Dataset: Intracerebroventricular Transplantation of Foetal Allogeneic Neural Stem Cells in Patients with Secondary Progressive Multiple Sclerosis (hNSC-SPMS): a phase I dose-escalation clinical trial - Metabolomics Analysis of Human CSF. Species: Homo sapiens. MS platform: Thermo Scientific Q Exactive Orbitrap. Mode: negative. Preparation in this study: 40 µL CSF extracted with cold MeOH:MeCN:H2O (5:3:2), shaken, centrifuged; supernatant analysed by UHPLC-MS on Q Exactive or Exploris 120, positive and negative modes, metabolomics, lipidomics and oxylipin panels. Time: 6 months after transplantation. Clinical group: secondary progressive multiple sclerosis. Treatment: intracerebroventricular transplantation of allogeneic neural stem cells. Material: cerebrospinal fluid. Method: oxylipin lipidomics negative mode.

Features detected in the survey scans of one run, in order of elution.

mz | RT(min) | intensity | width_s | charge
495.0488 | 5.32 | 7.6e4 | 3 | -
117.9274 | 5.32 | 6.3e4 | 18 | -
567.0887 | 5.33 | 2.8e5 | 4 | 1
265.1475 | 5.33 | 8.8e4 | 4 | -
575.0705 | 5.33 | 8.1e4 | 2 | 1
297.2438 | 5.33 | 7.6e4 | 3 | -
729.1788 | 5.33 | 6.8e4 | 16 | -
358.0140 | 5.33 | 5.0e4 | 2 | -
323.2207 | 5.33 | 4.7e4 | 2 | -
595.1012 | 5.33 | 9.8e4 | 2 | 1
436.0826 | 5.33 | 8.2e4 | 7 | -
649.0880 | 5.33 | 7.4e4 | 2 | 1
377.0037 | 5.33 | 6.7e4 | 2 | -
299.2589 | 5.33 | 5.8e4 | 2 | -
434.0118 | 5.33 | 4.9e4 | 2 | -
437.0795 | 5.33 | 4.9e4 | 3 | -
156.9800 | 5.33 | 4.5e4 | 3 | -
141.0658 | 5.33 | 3.4e4 | 14 | -
780.0734 | 5.33 | 3.0e4 | 2 | -
159.0085 | 5.33 | 2.8e4 | 2 | -
161.0446 | 5.33 | 2.5e4 | 4 | -
203.0594 | 5.33 | 2.3e4 | 3 | -
431.0328 | 5.34 | 1.8e5 | 9 | -
433.0112 | 5.34 | 1.0e5 | 3 | -
316.9483 | 5.34 | 4.2e4 | 2 | -
661.0261 | 5.34 | 4.0e4 | 5 | -
301.0058 | 5.34 | 3.9e4 | 6 | -
126.0547 | 5.34 | 3.7e4 | 2 | -
146.9820 | 5.34 | 3.6e4 | 16 | -
241.2167 | 5.34 | 3.3e4 | 2 | -
743.1401 | 5.34 | 3.2e4 | 7 | -
282.9945 | 5.34 | 7.2e4 | 4 | -
171.1017 | 5.34 | 7.1e4 | 5 | -
731.0674 | 5.34 | 4.3e4 | 4 | -
517.0306 | 5.34 | 3.4e4 | 2 | -
732.0676 | 5.34 | 3.4e4 | 3 | -
159.0652 | 5.34 | 3.2e4 | 2 | -
127.0364 | 5.34 | 2.9e4 | 4 | -
215.0092 | 5.34 | 2.9e4 | 13 | -
128.0341 | 5.34 | 2.8e4 | 9 | -
300.0254 | 5.35 | 3.2e5 | 3 | -
301.0232 | 5.35 | 2.4e5 | 3 | -
201.0377 | 5.35 | 4.8e4 | 4 | -
730.1793 | 5.35 | 4.0e4 | 14 | -
255.1960 | 5.35 | 3.8e4 | 3 | -
159.8929 | 5.35 | 3.5e4 | 17 | -
164.0820 | 5.35 | 3.3e4 | 16 | -
125.0344 | 5.35 | 2.8e4 | 16 | -
222.9333 | 5.35 | 2.6e4 | 2 | -
557.0592 | 5.36 | 3.3e4 | 3 | 1
327.1804 | 5.36 | 2.4e4 | 2 | -
432.0328 | 5.36 | 6.8e4 | 4 | -
317.1063 | 5.36 | 6.0e4 | 5 | -
433.0296 | 5.36 | 4.0e4 | 6 | -
216.1237 | 5.37 | 2.2e4 | 16 | -
238.6727 | 5.38 | 6.6e4 | 6 | -
137.0709 | 5.38 | 4.3e4 | 17 | -
154.0863 | 5.38 | 3.3e4 | 17 | -
643.1415 | 5.38 | 4.7e4 | 3 | 1
259.1187 | 5.38 | 2.1e4 | 3 | -
391.0196 | 5.39 | 1.8e5 | 2 | 1
589.0868 | 5.39 | 1.7e5 | 3 | 1
531.0465 | 5.39 | 1.7e5 | 3 | 1
553.1096 | 5.39 | 1.0e5 | 3 | 1
433.0664 | 5.39 | 9.3e4 | 2 | 1
535.0983 | 5.39 | 5.8e4 | 3 | 1
318.9801 | 5.39 | 5.5e4 | 3 | -
453.1625 | 5.39 | 3.9e4 | 3 | -
616.1046 | 5.39 | 3.2e4 | 2 | 1
479.0722 | 5.39 | 2.5e4 | 3 | -
361.0268 | 5.39 | 2.3e4 | 3 | -
667.0484 | 5.40 | 2.6e5 | 3 | 1
418.9585 | 5.40 | 1.6e5 | 3 | 1
713.0536 | 5.40 | 1.1e5 | 3 | 1
689.0928 | 5.40 | 8.3e4 | 3 | -
759.0440 | 5.40 | 7.5e4 | 3 | -
760.0445 | 5.40 | 6.4e4 | 3 | 1
437.0251 | 5.40 | 6.3e4 | 2 | -
690.0937 | 5.40 | 6.2e4 | 3 | 1
467.0524 | 5.40 | 6.1e4 | 3 | -
491.0904 | 5.40 | 4.9e4 | 2 | 1
662.0559 | 5.40 | 4.8e4 | 3 | 1
527.0205 | 5.40 | 4.3e4 | 2 | -
120.0554 | 5.40 | 4.3e4 | 15 | -
576.9971 | 5.40 | 4.1e4 | 2 | -
525.0788 | 5.40 | 3.9e4 | 2 | -
736.0360 | 5.40 | 3.1e4 | 2 | -
689.0302 | 5.40 | 3.0e4 | 2 | 1
703.0249 | 5.40 | 2.5e4 | 2 | -
737.0337 | 5.40 | 2.4e4 | 1 | -
637.1413 | 5.40 | 2.2e4 | 2 | -
657.0204 | 5.40 | 2.1e4 | 2 | -
131.0338 | 5.40 | 2.0e4 | 5 | -
735.0354 | 5.40 | 3.7e4 | 3 | -
125.0708 | 5.40 | 2.1e4 | 16 | -
655.0686 | 5.41 | 2.3e4 | 5 | -
583.0284 | 5.41 | 2.1e4 | 3 | -
222.6840 | 5.41 | 4.2e4 | 5 | -
166.0864 | 5.41 | 3.3e4 | 10 | -
238.6779 | 5.41 | 3.2e4 | 4 | -
497.0930 | 5.42 | 1.3e5 | 6 | 1
223.3752 | 5.42 | 8.0e4 | 5 | 1
471.3805 | 5.42 | 6.9e4 | 2 | 1
659.0820 | 5.42 | 2.9e4 | 5 | -
165.2608 | 5.42 | 2.6e4 | 3 | -
167.0817 | 5.42 | 2.2e4 | 16 | -
161.8931 | 5.42 | 2.2e4 | 7 | -
271.2281 | 5.43 | 2.0e5 | 3 | 1
433.0113 | 5.43 | 1.7e5 | 3 | 1
649.0891 | 5.43 | 1.3e5 | 3 | 1
451.0229 | 5.43 | 1.1e5 | 3 | 1
439.2833 | 5.43 | 4.9e4 | 2 | -
591.0498 | 5.43 | 4.6e4 | 3 | 1
773.0953 | 5.43 | 3.4e4 | 3 | 1
506.0510 | 5.43 | 2.0e4 | 4 | -
493.0698 | 5.43 | 8.6e4 | 5 | 1
150.0663 | 5.43 | 6.3e4 | 19 | -
569.0675 | 5.43 | 3.4e4 | 4 | -
153.1023 | 5.43 | 2.4e4 | 15 | -
164.8180 | 5.44 | 2.2e4 | 5 | -
595.1018 | 5.45 | 2.1e5 | 3 | 1
505.0513 | 5.45 | 4.6e4 | 5 | -
369.3010 | 5.45 | 3.5e4 | 3 | -
121.0395 | 5.45 | 3.2e4 | 17 | -
573.0904 | 5.45 | 3.0e4 | 4 | 1
537.1143 | 5.45 | 2.8e4 | 3 | 1
489.2779 | 5.45 | 4.4e4 | 3 | 1
659.4016 | 5.45 | 4.1e4 | 3 | 1
457.3175 | 5.45 | 4.1e4 | 3 | -
541.1426 | 5.45 | 2.3e4 | 7 | -
654.4593 | 5.45 | 2.2e4 | 5 | -
227.2013 | 5.46 | 1.1e5 | 3 | 1
295.1894 | 5.46 | 5.2e4 | 3 | -
490.9968 | 5.48 | 1.9e5 | 3 | 1
739.0880 | 5.48 | 1.6e5 | 2 | 1
717.1056 | 5.48 | 1.1e5 | 3 | 1
649.0360 | 5.48 | 8.8e4 | 2 | 1
734.0959 | 5.48 | 7.2e4 | 3 | 1
761.1320 | 5.48 | 5.1e4 | 2 | 1
641.1073 | 5.48 | 5.0e4 | 3 | 1
233.0280 | 5.48 | 4.2e4 | 3 | -
307.0472 | 5.48 | 3.7e4 | 3 | -
365.2369 | 5.48 | 3.7e4 | 3 | -
755.1332 | 5.48 | 3.7e4 | 3 | 1
721.1292 | 5.48 | 1.4e5 | 3 | 1
159.0086 | 5.48 | 4.8e4 | 2 | -
223.3749 | 5.49 | 5.9e4 | 5 | -
239.4445 | 5.49 | 4.7e4 | 5 | -
165.2608 | 5.49 | 2.7e4 | 5 | -
568.3624 | 5.50 | 7.5e4 | 3 | 1
433.3324 | 5.50 | 5.9e4 | 3 | 1
685.4177 | 5.50 | 2.8e4 | 3 | -
164.8181 | 5.50 | 2.2e4 | 5 | -
374.0634 | 5.50 | 5.1e4 | 6 | -
597.0805 | 5.50 | 3.7e4 | 3 | -
102.9554 | 5.50 | 3.0e4 | 17 | -
327.2332 | 5.51 | 3.0e5 | 2 | 1
357.0141 | 5.51 | 1.1e5 | 4 | 1
395.2204 | 5.51 | 3.5e4 | 2 | -
124.0392 | 5.51 | 2.1e4 | 14 | -
112.9843 | 5.52 | 2.9e5 | 11 | -
283.2644 | 5.52 | 1.5e5 | 3 | 1
299.2593 | 5.52 | 1.2e5 | 3 | 1
659.0274 | 5.52 | 1.1e5 | 3 | 1
731.0671 | 5.52 | 8.3e4 | 3 | 1
248.9602 | 5.52 | 6.0e4 | 14 | -
323.2207 | 5.52 | 5.7e4 | 3 | -
585.5107 | 5.52 | 5.5e4 | 2 | -
691.4279 | 5.52 | 5.2e4 | 4 | 1
643.0862 | 5.52 | 4.8e4 | 2 | 1
470.1980 | 5.52 | 2.9e4 | 2 | -
557.4788 | 5.52 | 2.3e4 | 2 | -
585.3651 | 5.52 | 3.1e4 | 3 | -
443.3016 | 5.52 | 3.0e4 | 3 | -
717.4440 | 5.52 | 2.9e4 | 5 | 1
613.5419 | 5.52 | 2.3e4 | 2 | -
352.2860 | 5.53 | 2.1e4 | 2 | -
613.0761 | 5.54 | 2.0e5 | 2 | 1
297.2437 | 5.54 | 8.6e4 | 4 | 1
655.0685 | 5.54 | 4.5e4 | 3 | 1
649.0544 | 5.54 | 3.9e4 | 2 | -
651.0520 | 5.54 | 2.8e4 | 2 | -
659.0823 | 5.54 | 2.6e4 | 2 | -
583.0277 | 5.54 | 2.3e4 | 2 | -
302.0231 | 5.54 | 3.6e4 | 3 | -
222.6841 | 5.54 | 2.3e4 | 4 | -
301.0300 | 5.55 | 2.4e4 | 2 | -
409.2631 | 5.56 | 2.1e4 | 3 | -
739.0878 | 5.56 | 1.8e5 | 2 | 1
557.0598 | 5.56 | 1.6e5 | 3 | 1
723.1279 | 5.56 | 8.2e4 | 2 | 1
649.0360 | 5.56 | 7.7e4 | 2 | 1
722.1304 | 5.56 | 6.1e4 | 2 | -
641.1077 | 5.56 | 3.5e4 | 3 | -
448.0824 | 5.56 | 2.4e4 | 1 | -
740.1217 | 5.56 | 2.2e4 | 2 | -
589.0711 | 5.56 | 2.1e4 | 2 | -
388.0978 | 5.56 | 2.0e4 | 4 | -
490.9963 | 5.57 | 2.5e5 | 2 | 1
734.0964 | 5.57 | 1.5e5 | 2 | 1
457.3174 | 5.57 | 1.1e5 | 2 | 1
785.0926 | 5.57 | 7.9e4 | 2 | 1
755.1332 | 5.57 | 5.5e4 | 2 | 1
163.0606 | 5.57 | 5.2e4 | 2 | -
611.1149 | 5.57 | 5.2e4 | 3 | 1
775.1477 | 5.57 | 4.7e4 | 3 | 1
759.1145 | 5.57 | 4.1e4 | 2 | 1
775.1845 | 5.57 | 3.6e4 | 3 | 1
642.1086 | 5.57 | 2.8e4 | 3 | 1
627.0561 | 5.57 | 2.5e4 | 3 | 1
761.1330 | 5.57 | 2.5e5 | 3 | 1
473.3062 | 5.57 | 1.4e5 | 2 | 1
525.0790 | 5.57 | 3.1e4 | 3 | -
748.1468 | 5.57 | 2.7e4 | 3 | -
749.1489 | 5.57 | 2.4e4 | 3 | 1
657.0474 | 5.58 | 8.0e4 | 3 | 1
116.9196 | 5.58 | 2.8e4 | 3 | -
242.1760 | 5.59 | 1.5e5 | 2 | 1
323.2206 | 5.59 | 5.5e4 | 2 | -
115.0388 | 5.59 | 4.2e4 | 17 | -
143.0703 | 5.59 | 4.0e4 | 16 | -
156.8939 | 5.59 | 3.2e4 | 17 | -
173.1174 | 5.59 | 2.6e4 | 4 | -
747.0955 | 5.59 | 2.3e4 | 2 | -
157.0497 | 5.59 | 2.1e4 | 3 | -
730.0890 | 5.59 | 2.0e4 | 3 | -
375.0246 | 5.59 | 2.6e5 | 2 | 1
115.9194 | 5.59 | 2.2e5 | 3 | -
269.2124 | 5.59 | 9.0e4 | 9 | -
451.0584 | 5.59 | 8.5e4 | 2 | -
523.0617 | 5.59 | 7.8e4 | 2 | 1
429.1955 | 5.59 | 7.7e4 | 2 | -
302.9851 | 5.59 | 7.6e4 | 2 | 1
595.1013 | 5.59 | 7.1e4 | 2 | -
515.0515 | 5.59 | 6.0e4 | 2 | -
627.1468 | 5.59 | 5.5e4 | 2 | -
583.1190 | 5.59 | 5.1e4 | 2 | -
519.1034 | 5.59 | 5.0e4 | 2 | -
185.1176 | 5.59 | 4.6e4 | 15 | -
475.1600 | 5.59 | 4.5e4 | 2 | -
157.0860 | 5.59 | 4.4e4 | 18 | -
227.2013 | 5.59 | 4.2e4 | 2 | -
160.8918 | 5.59 | 3.6e4 | 3 | -
227.1650 | 5.59 | 3.1e4 | 2 | -
397.2360 | 5.59 | 2.9e4 | 2 | -
469.1615 | 5.59 | 2.4e4 | 2 | -
201.1128 | 5.59 | 2.2e4 | 2 | -
613.1127 | 5.59 | 2.2e4 | 3 | -
645.0663 | 5.59 | 2.0e4 | 2 | -
473.2819 | 5.60 | 2.9e5 | 3 | 1
509.0099 | 5.60 | 1.2e5 | 2 | 1
407.2651 | 5.60 | 9.4e4 | 2 | -
573.0910 | 5.60 | 9.2e4 | 2 | 1
667.5333 | 5.60 | 8.0e4 | 2 | -
725.0873 | 5.60 | 7.9e4 | 2 | 1
421.0297 | 5.60 | 7.7e4 | 2 | 1
463.2341 | 5.60 | 7.1e4 | 7 | 1
191.0190 | 5.60 | 6.5e4 | 18 | -
418.9590 | 5.60 | 5.3e4 | 2 | -
504.1517 | 5.60 | 5.0e4 | 2 | -
505.1498 | 5.60 | 4.8e4 | 2 | -
383.1024 | 5.60 | 3.9e4 | 2 | -
565.1090 | 5.60 | 3.8e4 | 1 | -
474.1919 | 5.60 | 3.7e4 | 2 | -
501.1516 | 5.60 | 3.7e4 | 2 | -
311.2018 | 5.60 | 3.5e4 | 3 | -
257.1757 | 5.60 | 3.4e4 | 2 | -
520.1037 | 5.60 | 3.2e4 | 1 | -
393.1722 | 5.60 | 2.8e4 | 17 | -
199.0971 | 5.60 | 2.1e4 | 2 | -
112.9843 | 5.61 | 2.8e5 | 6 | -
100.9322 | 5.61 | 2.5e5 | 7 | -
139.0059 | 5.61 | 8.5e4 | 5 | -
411.1583 | 5.61 | 5.3e4 | 3 | -
303.2333 | 5.61 | 1.4e5 | 2 | -
283.2643 | 5.62 | 2.6e5 | 4 | -
240.0638 | 5.62 | 1.4e5 | 4 | -
321.2045 | 5.62 | 1.1e5 | 2 | -
339.0018 | 5.62 | 2.6e5 | 2 | -
461.3877 | 5.62 | 2.3e5 | 2 | 1
431.1229 | 5.62 | 2.1e5 | 2 | -
393.0707 | 5.62 | 1.9e5 | 2 | -
284.2676 | 5.62 | 9.7e4 | 2 | -
378.2759 | 5.62 | 9.4e4 | 3 | -
115.6542 | 5.62 | 4.8e4 | 3 | -
281.0158 | 5.63 | 2.2e5 | 2 | -
115.4046 | 5.63 | 2.2e5 | 2 | -
208.9756 | 5.63 | 2.0e5 | 2 | -
460.8362 | 5.63 | 2.0e5 | 2 | 1
549.1313 | 5.63 | 1.9e5 | 3 | -
120.8254 | 5.63 | 1.9e5 | 2 | -
550.1311 | 5.63 | 1.3e5 | 4 | -
560.1485 | 5.63 | 8.9e4 | 3 | -
120.9417 | 5.63 | 8.5e4 | 3 | -
121.0930 | 5.63 | 7.1e4 | 3 | -
301.0233 | 5.63 | 3.1e5 | 3 | -
282.9950 | 5.63 | 3.0e5 | 3 | -
565.1645 | 5.63 | 2.8e5 | 5 | 1
639.1273 | 5.63 | 2.4e5 | 2 | -
537.1331 | 5.63 | 2.0e5 | 4 | -
633.0571 | 5.63 | 2.0e5 | 2 | -
529.1038 | 5.63 | 1.7e5 | 3 | -
375.0592 | 5.63 | 1.6e5 | 2 | -
635.0548 | 5.63 | 1.5e5 | 2 | -
634.0573 | 5.63 | 1.5e5 | 3 | -
653.0894 | 5.63 | 1.5e5 | 3 | -
241.2170 | 5.63 | 1.2e5 | 3 | -
120.9595 | 5.63 | 1.0e5 | 3 | -
355.0331 | 5.63 | 8.9e4 | 3 | -
579.1805 | 5.64 | 8.0e4 | 3 | -
283.9944 | 5.64 | 5.3e4 | 3 | -
505.9431 | 5.65 | 1.7e5 | 3 | -
301.0059 | 5.65 | 8.1e4 | 3 | -
449.0446 | 5.65 | 1.5e5 | 4 | -
489.2786 | 5.65 | 5.9e4 | 2 | -
551.1284 | 5.65 | 4.2e4 | 2 | -
525.0773 | 5.66 | 1.0e5 | 2 | -
537.0776 | 5.66 | 8.5e4 | 3 | -
495.0487 | 5.66 | 7.7e4 | 2 | -
195.0144 | 5.66 | 7.2e4 | 3 | -
725.0867 | 5.67 | 3.0e5 | 2 | 1
418.9594 | 5.67 | 5.9e4 | 2 | -
279.2332 | 5.67 | 4.5e4 | 1 | -
156.9800 | 5.67 | 3.5e4 | 4 | -
581.0496 | 5.68 | 1.7e5 | 2 | 1
509.0101 | 5.68 | 1.5e5 | 2 | 1
603.0571 | 5.68 | 8.5e4 | 2 | -
222.6790 | 5.68 | 8.2e4 | 2 | -
238.6713 | 5.68 | 6.7e4 | 2 | -
761.1311 | 5.68 | 6.4e4 | 2 | -
340.2037 | 5.68 | 4.8e4 | 3 | -
145.0495 | 5.68 | 4.0e4 | 4 | -
117.9274 | 5.68 | 3.0e4 | 3 | -
377.2731 | 5.68 | 2.7e5 | 5 | 1
167.0192 | 5.68 | 2.4e5 | 2 | -
707.0763 | 5.68 | 2.1e5 | 2 | 1
136.0468 | 5.68 | 2.1e5 | 2 | -
285.0650 | 5.68 | 2.0e5 | 2 | -
239.4452 | 5.68 | 1.9e5 | 1 | -
223.3756 | 5.68 | 1.7e5 | 1 | -
210.0660 | 5.68 | 1.1e5 | 2 | -
133.0678 | 5.68 | 1.0e5 | 2 | -
222.6835 | 5.68 | 1.0e5 | 1 | -
490.9984 | 5.68 | 9.9e4 | 2 | -
717.1058 | 5.68 | 9.4e4 | 2 | 1
734.0956 | 5.68 | 8.5e4 | 1 | -
297.5823 | 5.68 | 8.4e4 | 2 | -
227.0217 | 5.68 | 7.7e4 | 2 | -
243.0532 | 5.68 | 7.3e4 | 1 | -
241.0389 | 5.68 | 7.2e4 | 5 | -
169.0336 | 5.68 | 7.1e4 | 1 | -
150.9877 | 5.68 | 6.7e4 | 1 | -
583.0278 | 5.68 | 6.6e4 | 3 | -
422.1906 | 5.68 | 6.2e4 | 4 | -
101.9323 | 5.68 | 3.9e4 | 5 | -
159.8928 | 5.68 | 3.6e4 | 3 | -
433.1030 | 5.69 | 2.6e5 | 2 | 1
672.1483 | 5.69 | 1.7e5 | 2 | 1
700.1869 | 5.69 | 1.4e5 | 3 | 1
211.0459 | 5.69 | 1.3e5 | 2 | -
499.3645 | 5.69 | 1.0e5 | 2 | -
242.1759 | 5.69 | 9.8e4 | 1 | -
326.1874 | 5.69 | 6.1e4 | 4 | -
361.0803 | 5.69 | 4.6e4 | 2 | -
207.0871 | 5.69 | 4.4e4 | 2 | -
697.1704 | 5.69 | 3.4e4 | 2 | -
312.4992 | 5.70 | 2.7e5 | 2 | -
164.8176 | 5.70 | 2.7e5 | 2 | -
315.0575 | 5.70 | 2.0e5 | 3 | -
713.2021 | 5.70 | 5.1e4 | 2 | -
165.2600 | 5.70 | 1.2e5 | 3 | -
747.1189 | 5.71 | 6.1e4 | 2 | -
746.1194 | 5.71 | 7.3e4 | 3 | -
523.0618 | 5.71 | 2.9e4 | 3 | -
156.8940 | 5.71 | 2.3e4 | 3 | -
299.2589 | 5.72 | 2.1e4 | 3 | -
524.1110 | 5.72 | 2.1e4 | 3 | -
521.1372 | 5.73 | 1.6e5 | 2 | 1
613.0760 | 5.73 | 1.6e5 | 2 | 1
787.0527 | 5.73 | 8.6e4 | 2 | 1
433.0294 | 5.73 | 3.6e4 | 4 | -
795.1480 | 5.74 | 1.6e5 | 2 | 1
431.0329 | 5.74 | 1.2e5 | 6 | -
785.0548 | 5.74 | 9.3e4 | 2 | -
786.0550 | 5.74 | 8.1e4 | 2 | -
751.0774 | 5.74 | 2.7e4 | 2 | -
659.0274 | 5.74 | 2.0e5 | 3 | 1
349.2422 | 5.74 | 3.6e4 | 2 | -
669.1208 | 5.75 | 9.6e4 | 2 | -
597.0802 | 5.75 | 1.2e5 | 2 | 1
127.0501 | 5.76 | 2.6e5 | 5 | -
589.0701 | 5.76 | 1.0e5 | 2 | 1
143.0702 | 5.76 | 2.4e4 | 3 | -
115.0136 | 5.76 | 2.1e4 | 3 | -
771.1167 | 5.77 | 8.3e4 | 2 | 1
686.1148 | 5.77 | 4.1e4 | 2 | -
477.3435 | 5.77 | 3.7e4 | 3 | -
704.1430 | 5.77 | 3.4e4 | 3 | -
696.1468 | 5.77 | 2.6e5 | 3 | -
697.1474 | 5.77 | 2.3e5 | 2 | 1
